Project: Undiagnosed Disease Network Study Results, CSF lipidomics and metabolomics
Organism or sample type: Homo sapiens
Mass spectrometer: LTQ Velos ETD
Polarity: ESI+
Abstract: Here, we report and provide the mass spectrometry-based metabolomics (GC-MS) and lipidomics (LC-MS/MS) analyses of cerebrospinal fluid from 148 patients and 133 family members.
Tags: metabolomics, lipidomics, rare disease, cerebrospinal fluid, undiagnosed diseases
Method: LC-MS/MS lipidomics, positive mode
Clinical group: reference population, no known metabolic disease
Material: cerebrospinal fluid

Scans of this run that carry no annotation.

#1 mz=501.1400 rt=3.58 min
| m/z | rel. int. |
|---|---|
| 501.1380 | 21 |
| 445.0773 | 100 |
| 444.0809 | 3 |
| 419.1487 | 4 |
| 389.0145 | 15 |
| 245.0942 | 18 |
| 215.0057 | 2 |
| 200.9896 | 6 |
| 189.0314 | 7 |

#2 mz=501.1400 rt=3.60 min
| m/z | rel. int. |
|---|---|
| 484.2538 | 5 |
| 483.2533 | 13 |
| 469.2467 | 3 |
| 465.2048 | 3 |
| 445.7465 | 5 |
| 444.9981 | 100 |
| 443.2190 | 6 |
| 442.1784 | 3 |
| 441.0810 | 8 |
| 427.2615 | 2 |
| 419.1686 | 5 |
| 389.0664 | 2 |
| 385.2127 | 2 |
| 371.1410 | 3 |
| 369.0096 | 3 |
| 343.1224 | 3 |
| 255.0888 | 2 |

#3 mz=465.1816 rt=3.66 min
| m/z | rel. int. |
|---|---|
| 447.2495 | 2 |
| 433.1200 | 100 |
| 409.1313 | 44 |
| 408.2630 | 2 |
| 387.1618 | 64 |
| 377.1050 | 3 |
| 331.1269 | 4 |

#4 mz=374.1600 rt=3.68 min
| m/z | rel. int. |
|---|---|
| 374.1574 | 100 |
| 177.0863 | 12 |
| 176.0826 | 52 |
| 148.0511 | 3 |

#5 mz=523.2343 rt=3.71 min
| m/z | rel. int. |
|---|---|
| 514.9329 | 9 |
| 514.3013 | 10 |
| 506.2417 | 23 |
| 505.2701 | 37 |
| 504.2461 | 8 |
| 495.3377 | 3 |
| 491.3353 | 6 |
| 487.2584 | 7 |
| 478.9807 | 9 |
| 477.2842 | 9 |
| 467.0564 | 4 |
| 465.1919 | 100 |
| 464.3423 | 7 |
| 463.1225 | 40 |
| 458.7320 | 8 |
| 449.2979 | 3 |
| 441.0284 | 4 |
| 435.1731 | 10 |
| 433.1241 | 3 |
| 423.0713 | 5 |
| 407.0199 | 3 |
| 403.2005 | 4 |
| 393.0163 | 4 |
| 365.0134 | 6 |
| 349.2167 | 3 |
| 319.0732 | 3 |
| 293.1633 | 3 |
| 195.0482 | 3 |

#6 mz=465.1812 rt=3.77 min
| m/z | rel. int. |
|---|---|
| 433.1569 | 100 |
| 409.1374 | 35 |
| 408.4977 | 4 |
| 387.1770 | 61 |
| 377.1641 | 3 |
| 331.1436 | 4 |

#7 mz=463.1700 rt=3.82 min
| m/z | rel. int. |
|---|---|
| 463.1674 | 43 |
| 407.1032 | 100 |
| 351.0403 | 20 |
| 275.0089 | 17 |

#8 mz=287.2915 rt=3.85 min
| m/z | rel. int. |
|---|---|
| 269.1730 | 14 |
| 259.2989 | 2 |
| 245.1613 | 3 |
| 227.1169 | 3 |
| 202.0749 | 5 |
| 201.2045 | 2 |
| 177.0697 | 2 |
| 159.1982 | 3 |
| 147.0737 | 100 |
| 128.0508 | 12 |

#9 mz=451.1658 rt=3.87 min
| m/z | rel. int. |
|---|---|
| 433.1270 | 48 |
| 395.0766 | 100 |
| 387.1930 | 55 |
| 331.1982 | 4 |

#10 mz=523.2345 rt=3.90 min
| m/z | rel. int. |
|---|---|
| 514.8513 | 14 |
| 514.0287 | 9 |
| 512.9001 | 2 |
| 507.2253 | 2 |
| 506.1389 | 18 |
| 505.0763 | 25 |
| 491.0651 | 3 |
| 481.1887 | 2 |
| 479.3465 | 2 |
| 477.1514 | 3 |
| 471.3722 | 2 |
| 465.2238 | 100 |
| 464.2201 | 8 |
| 463.2121 | 25 |
| 443.4556 | 4 |
| 441.0781 | 3 |
| 435.2295 | 4 |
| 407.3009 | 3 |
| 365.3236 | 2 |
| 259.3033 | 3 |
| 190.1748 | 2 |

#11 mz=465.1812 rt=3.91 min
| m/z | rel. int. |
|---|---|
| 433.1039 | 100 |
| 409.0768 | 34 |
| 387.1468 | 62 |
| 377.0568 | 3 |
| 331.1029 | 4 |

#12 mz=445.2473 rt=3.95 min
| m/z | rel. int. |
|---|---|
| 436.8573 | 2 |
| 429.1125 | 16 |
| 428.3054 | 100 |
| 427.2947 | 51 |
| 426.3241 | 3 |
| 412.9558 | 8 |
| 410.3052 | 2 |
| 409.1157 | 3 |
| 401.1998 | 4 |
| 399.3075 | 3 |
| 387.2561 | 5 |
| 385.0629 | 14 |
| 371.3176 | 2 |
| 369.2939 | 3 |
| 363.1611 | 2 |
| 357.1475 | 4 |
| 355.1169 | 2 |
| 341.1767 | 3 |
| 315.1038 | 4 |
| 313.2419 | 4 |
| 287.1267 | 3 |
| 283.1703 | 4 |
| 271.2834 | 2 |
| 223.1618 | 2 |
| 192.2124 | 6 |

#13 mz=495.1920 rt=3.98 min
| m/z | rel. int. |
|---|---|
| 477.2048 | 2 |
| 440.0612 | 3 |
| 439.0925 | 100 |
| 369.1311 | 14 |

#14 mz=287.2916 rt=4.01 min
| m/z | rel. int. |
|---|---|
| 287.2881 | 100 |
| 269.1641 | 2 |
| 147.0740 | 58 |
| 128.0497 | 8 |
| 104.0577 | 6 |

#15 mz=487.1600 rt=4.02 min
| m/z | rel. int. |
|---|---|
| 487.1610 | 100 |
| 482.0966 | 1 |
| 481.3862 | 1 |
| 470.3174 | 1 |
| 469.2302 | 3 |
| 468.3412 | 1 |
| 455.2383 | 1 |
| 451.4284 | 1 |
| 439.9149 | 3 |
| 431.2066 | 1 |
| 429.2756 | 1 |
| 427.2081 | 1 |
| 407.3495 | 1 |
| 406.2468 | 1 |
| 405.1986 | 1 |
| 244.2138 | 19 |

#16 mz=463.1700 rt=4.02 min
| m/z | rel. int. |
|---|---|
| 463.1694 | 63 |
| 407.1033 | 100 |
| 351.0404 | 18 |
| 275.0089 | 13 |

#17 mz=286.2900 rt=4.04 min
| m/z | rel. int. |
|---|---|
| 147.0993 | 100 |
| 128.0823 | 8 |
| 105.0772 | 4 |
| 104.0709 | 10 |

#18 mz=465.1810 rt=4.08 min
| m/z | rel. int. |
|---|---|
| 433.1211 | 100 |
| 409.0988 | 39 |
| 408.2542 | 2 |
| 387.1836 | 65 |
| 377.0785 | 2 |
| 331.1390 | 4 |

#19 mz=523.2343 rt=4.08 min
| m/z | rel. int. |
|---|---|
| 519.2078 | 49 |
| 499.7638 | 49 |
| 474.5691 | 53 |
| 465.1828 | 100 |
| 451.2890 | 47 |
| 433.1527 | 89 |
| 387.2076 | 49 |
| 351.0369 | 55 |
| 331.3292 | 59 |
| 193.9851 | 43 |
| 118.9501 | 49 |
| 109.9294 | 48 |

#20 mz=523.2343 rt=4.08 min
| m/z | rel. int. |
|---|---|
| 514.5317 | 7 |
| 506.1752 | 18 |
| 505.3556 | 16 |
| 481.3664 | 3 |
| 479.2475 | 3 |
| 470.4879 | 2 |
| 465.1260 | 100 |
| 463.2520 | 13 |
| 447.3148 | 2 |
| 391.2639 | 4 |

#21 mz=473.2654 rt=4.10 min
| m/z | rel. int. |
|---|---|
| 468.2049 | 5 |
| 467.3841 | 100 |
| 464.9176 | 3 |
| 461.9715 | 3 |
| 456.1850 | 9 |
| 455.2763 | 29 |
| 437.3921 | 4 |
| 428.5070 | 7 |
| 427.3380 | 4 |
| 426.0884 | 2 |
| 425.3102 | 34 |
| 415.1672 | 7 |
| 413.1944 | 6 |
| 411.2216 | 2 |
| 409.2415 | 9 |
| 402.4530 | 3 |
| 397.0207 | 3 |
| 373.2276 | 2 |
| 371.1652 | 3 |
| 360.2727 | 5 |
| 343.1698 | 2 |
| 341.2512 | 3 |
| 330.3957 | 4 |
| 329.2061 | 4 |
| 315.2299 | 3 |
| 306.1788 | 2 |
| 209.0857 | 2 |
| 127.1183 | 3 |

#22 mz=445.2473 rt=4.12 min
| m/z | rel. int. |
|---|---|
| 436.7903 | 4 |
| 429.2234 | 12 |
| 428.3742 | 100 |
| 427.2641 | 46 |
| 415.2111 | 3 |
| 410.1431 | 3 |
| 409.3732 | 5 |
| 407.2100 | 2 |
| 401.0119 | 6 |
| 387.2387 | 7 |
| 385.2654 | 14 |
| 360.1427 | 2 |
| 313.2236 | 5 |

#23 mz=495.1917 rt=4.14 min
| m/z | rel. int. |
|---|---|
| 439.1208 | 100 |
| 369.1868 | 14 |

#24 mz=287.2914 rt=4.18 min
| m/z | rel. int. |
|---|---|
| 269.1229 | 6 |
| 148.1628 | 2 |
| 147.0876 | 100 |
| 128.1562 | 14 |
| 104.0587 | 12 |

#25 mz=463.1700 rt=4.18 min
| m/z | rel. int. |
|---|---|
| 463.1663 | 28 |
| 407.1034 | 100 |
| 351.0404 | 21 |
| 275.0089 | 12 |

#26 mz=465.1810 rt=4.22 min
| m/z | rel. int. |
|---|---|
| 433.7833 | 2 |
| 433.1146 | 100 |
| 409.0635 | 50 |
| 387.2082 | 62 |
| 377.1535 | 3 |
| 331.1382 | 4 |

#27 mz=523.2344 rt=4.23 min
| m/z | rel. int. |
|---|---|
| 514.6624 | 4 |
| 505.2438 | 6 |
| 465.1766 | 100 |
| 463.1131 | 5 |

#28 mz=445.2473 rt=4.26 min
| m/z | rel. int. |
|---|---|
| 436.6616 | 10 |
| 429.1700 | 38 |
| 428.3308 | 43 |
| 427.2545 | 100 |
| 412.8014 | 5 |
| 411.3483 | 8 |
| 410.4124 | 5 |
| 409.4103 | 14 |
| 398.9921 | 12 |
| 391.3451 | 5 |
| 387.1838 | 27 |
| 385.1350 | 8 |
| 368.2502 | 11 |
| 357.1888 | 8 |
| 338.7626 | 10 |
| 338.1087 | 6 |
| 333.2205 | 15 |
| 326.1746 | 6 |
| 322.3391 | 5 |
| 313.2490 | 9 |
| 286.2422 | 5 |
| 279.1592 | 6 |
| 267.0817 | 5 |
| 254.1669 | 5 |
| 207.1998 | 5 |
| 203.2134 | 6 |
| 197.0213 | 7 |
| 137.0726 | 5 |

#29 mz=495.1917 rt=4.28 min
| m/z | rel. int. |
|---|---|
| 439.1619 | 100 |
| 369.1866 | 15 |

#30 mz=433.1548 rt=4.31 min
| m/z | rel. int. |
|---|---|
| 415.2672 | 2 |
| 414.2893 | 3 |
| 397.3143 | 2 |
| 396.2725 | 3 |
| 388.1539 | 3 |
| 377.0628 | 100 |
| 347.0251 | 4 |
| 320.9908 | 16 |
